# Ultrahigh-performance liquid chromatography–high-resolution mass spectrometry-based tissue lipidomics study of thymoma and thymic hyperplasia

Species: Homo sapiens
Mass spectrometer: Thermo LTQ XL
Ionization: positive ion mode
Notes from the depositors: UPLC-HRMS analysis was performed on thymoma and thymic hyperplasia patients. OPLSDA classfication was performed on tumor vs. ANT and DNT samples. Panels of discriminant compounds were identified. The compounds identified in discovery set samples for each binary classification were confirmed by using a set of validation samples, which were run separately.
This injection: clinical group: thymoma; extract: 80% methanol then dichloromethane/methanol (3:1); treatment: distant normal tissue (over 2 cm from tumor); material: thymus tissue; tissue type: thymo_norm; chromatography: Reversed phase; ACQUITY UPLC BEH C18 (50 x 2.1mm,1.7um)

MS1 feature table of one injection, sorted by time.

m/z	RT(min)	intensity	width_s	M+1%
734.531	5.92	3.3e3	22	-
756.551	5.94	3.9e4	13	51
273.493	5.94	5.6e3	7	-
640.564	5.94	3.9e3	12	-
872.121	5.94	2.8e3	19	-
584.539	5.94	2.7e3	9	-
135.135	5.95	7.1e3	12	-
198.700	5.95	3.6e3	10	-
117.146	5.95	3.0e3	14	-
135.386	5.95	2.9e3	10	-
152.070	5.95	2.8e3	26	-
541.517	5.97	1.4e4	10	-
540.503	5.97	1.4e4	10	35
540.597	5.97	9.7e3	8	37
540.465	5.97	6.5e3	7	-
566.548	5.97	6.2e3	19	48
541.504	5.97	5.5e3	8	-
540.661	5.97	4.4e3	7	-
429.261	5.97	3.8e3	12	-
541.475	5.97	3.0e3	9	-
540.342	5.97	2.8e3	10	145
857.605	5.99	7.0e4	17	94
540.549	5.99	3.3e4	13	42
540.478	5.99	9.6e3	10	35
540.433	5.99	4.2e3	8	-
794.765	5.99	3.3e3	75	-
198.693	6.00	5.1e3	27	-
859.609	6.00	4.3e3	16	-
541.521	6.02	6.3e3	5	-
871.619	6.02	3.5e3	10	-
524.502	6.02	2.8e3	8	-
859.107	6.04	1.2e4	15	-
633.608	6.04	2.6e3	27	-
196.804	6.06	8.1e3	22	-
198.691	6.06	5.2e3	16	-
536.195	6.06	4.4e3	5	-
536.151	6.08	1.9e4	16	-
652.445	6.08	3.5e3	5	-
836.594	6.09	1.9e4	20	-
325.219	6.11	5.9e3	50	-
537.192	6.11	4.2e3	11	45
686.554	6.11	3.9e3	53	-
134.043	6.11	3.4e3	12	-
719.566	6.11	3.2e3	12	-
835.592	6.13	5.0e4	18	74
540.158	6.13	3.1e4	10	20
564.194	6.13	2.2e4	10	31
837.095	6.13	9.1e3	16	-
850.107	6.13	3.2e3	15	-
634.622	6.13	3.0e3	71	-
712.519	6.13	2.6e3	26	-
536.144	6.15	1.1e4	16	53
536.127	6.15	5.2e3	14	-
536.223	6.15	4.3e3	7	-
536.206	6.15	4.2e3	9	-
144.065	6.15	3.4e3	18	-
537.126	6.15	3.0e3	10	-
536.214	6.15	2.7e3	11	-
536.182	6.16	1.4e4	9	-
537.184	6.16	8.4e3	12	-
537.149	6.16	6.8e3	11	-
196.800	6.18	6.5e3	3	-
198.695	6.18	4.4e3	10	-
631.493	6.18	3.5e3	10	-
113.107	6.20	4.5e4	21	-
240.268	6.20	1.1e4	11	-
241.252	6.20	3.3e3	8	-
283.299	6.20	3.3e3	13	-
524.539	6.22	2.7e3	9	-
195.122	6.26	2.1e4	121	6
744.257	6.26	2.6e3	9	-
544.455	6.27	5.1e4	12	-
814.080	6.27	3.3e4	19	17
744.550	6.27	1.1e4	12	43
740.519	6.27	2.6e3	17	-
1194.815	6.29	1.1e4	8	73
714.505	6.31	2.6e3	11	-
806.568	6.33	6.8e4	10	43
813.578	6.33	2.9e4	20	44
545.458	6.33	8.7e3	23	-
760.198	6.33	6.6e3	9	62
556.527	6.33	3.0e3	11	-
113.107	6.35	4.7e4	7	-
178.037	6.35	4.5e3	20	-
144.982	6.35	3.1e3	13	-
758.219	6.35	3.1e3	38	-
540.163	6.37	3.1e3	9	-
171.149	6.39	4.9e4	349	-
228.149	6.39	6.0e3	30	-
429.244	6.39	2.7e3	15	-
536.183	6.40	3.5e3	9	-
791.565	6.42	1.8e4	20	89
582.506	6.42	5.7e3	11	50
832.581	6.42	4.7e3	10	-
770.566	6.42	3.4e3	10	54
554.475	6.42	3.4e3	10	-
161.071	6.42	3.1e3	39	-
1024.675	6.42	2.6e3	8	-
792.568	6.44	7.1e3	19	-
660.637	6.48	1.6e4	88	-
793.069	6.48	3.0e3	16	-
196.804	6.50	5.6e3	11	-
495.567	6.52	2.6e3	19	-
186.148	6.53	4.8e3	21	-
198.689	6.53	4.0e3	19	-
794.748	6.53	2.6e3	14	-
661.641	6.55	6.9e3	85	32
658.621	6.55	5.0e3	75	-
510.486	6.55	3.8e3	13	-
284.206	6.55	3.2e3	7	-
196.802	6.59	5.6e3	7	-
703.537	6.61	5.7e3	13	51
703.619	6.61	5.7e3	11	45
703.512	6.61	4.5e3	9	42
703.526	6.61	4.5e3	11	-
703.495	6.61	2.7e3	10	-
841.523	6.63	2.6e3	12	-
773.535	6.65	1.5e4	10	42
725.553	6.65	9.9e3	9	34
273.493	6.65	4.3e3	7	-
907.515	6.65	3.7e3	11	42
175.896	6.65	3.5e3	12	-
769.551	6.66	9.8e3	20	102
196.804	6.66	6.2e3	18	-
770.553	6.70	3.5e3	24	-
707.584	6.70	2.6e3	9	-
703.548	6.72	1.3e4	12	41
612.590	6.72	9.7e3	10	34
862.621	6.72	5.5e3	10	-
102.129	6.72	4.8e3	8	-
683.577	6.72	3.8e3	14	-
123.055	6.74	4.8e4	50	-
764.518	6.74	7.2e3	12	53
536.501	6.76	1.5e4	11	26
581.559	6.76	4.6e3	9	-
786.524	6.76	2.7e3	8	-
682.574	6.77	8.5e3	14	-
700.231	6.77	5.3e3	11	60
863.624	6.77	2.8e3	12	-
198.691	6.79	3.9e3	20	-
728.262	6.79	3.1e3	8	64
522.595	6.81	1.0e4	71	44
196.802	6.81	6.3e3	10	-
790.534	6.81	3.1e3	10	37
654.329	6.81	2.6e3	24	-
494.563	6.83	6.4e3	51	-
804.548	6.83	2.7e3	13	-
729.588	6.85	3.1e4	12	37
592.563	6.85	3.9e3	10	32
554.548	6.87	1.1e4	9	34
747.538	6.87	5.3e3	21	72
782.545	6.88	4.3e3	11	-
218.138	6.90	4.0e3	44	-
608.522	6.92	3.9e3	9	34
580.492	6.92	2.9e3	11	-
196.806	6.96	5.7e3	6	-
431.382	6.96	2.7e3	65	-
538.517	6.98	6.7e4	9	21
359.010	6.98	3.0e3	11	-
952.295	6.98	2.6e3	7	64
117.138	7.00	4.7e4	57	-
924.267	7.00	4.3e3	8	79
518.454	7.01	3.8e3	73	50
145.169	7.03	8.1e4	16	-
113.107	7.03	4.7e4	118	-
117.101	7.05	3.1e3	7	-
725.525	7.05	3.0e3	24	88
160.133	7.05	2.5e3	45	-
116.143	7.07	4.4e4	60	-
606.506	7.07	3.0e3	16	-
634.538	7.11	3.6e3	19	45
196.807	7.13	6.4e3	16	-
759.545	7.15	8.6e3	16	-
874.534	7.16	6.0e3	12	61
198.691	7.16	4.0e3	13	-
196.803	7.18	7.0e3	10	-
834.596	7.18	5.7e3	13	-
189.644	7.18	5.3e3	13	-
564.532	7.18	4.1e3	10	32
759.502	7.18	3.7e3	12	-
189.895	7.18	2.6e3	13	-
780.548	7.20	1.1e4	12	55
573.489	7.20	5.4e3	43	-
596.165	7.20	3.9e3	10	53
759.631	7.20	3.7e3	13	-
758.516	7.22	7.9e3	15	70
758.662	7.22	5.4e3	10	-
758.669	7.22	4.9e3	9	-
273.493	7.22	4.4e3	11	-
758.426	7.22	3.7e3	8	69
758.412	7.22	3.4e3	9	-
758.685	7.22	2.7e3	13	59
794.765	7.22	2.6e3	31	-
758.592	7.23	2.1e4	16	47
758.542	7.23	1.8e4	15	-
836.539	7.23	5.0e3	16	54
758.475	7.23	4.4e3	11	46
656.580	7.23	3.1e3	12	-
700.569	7.23	3.0e3	14	-
717.588	7.25	8.1e3	14	52
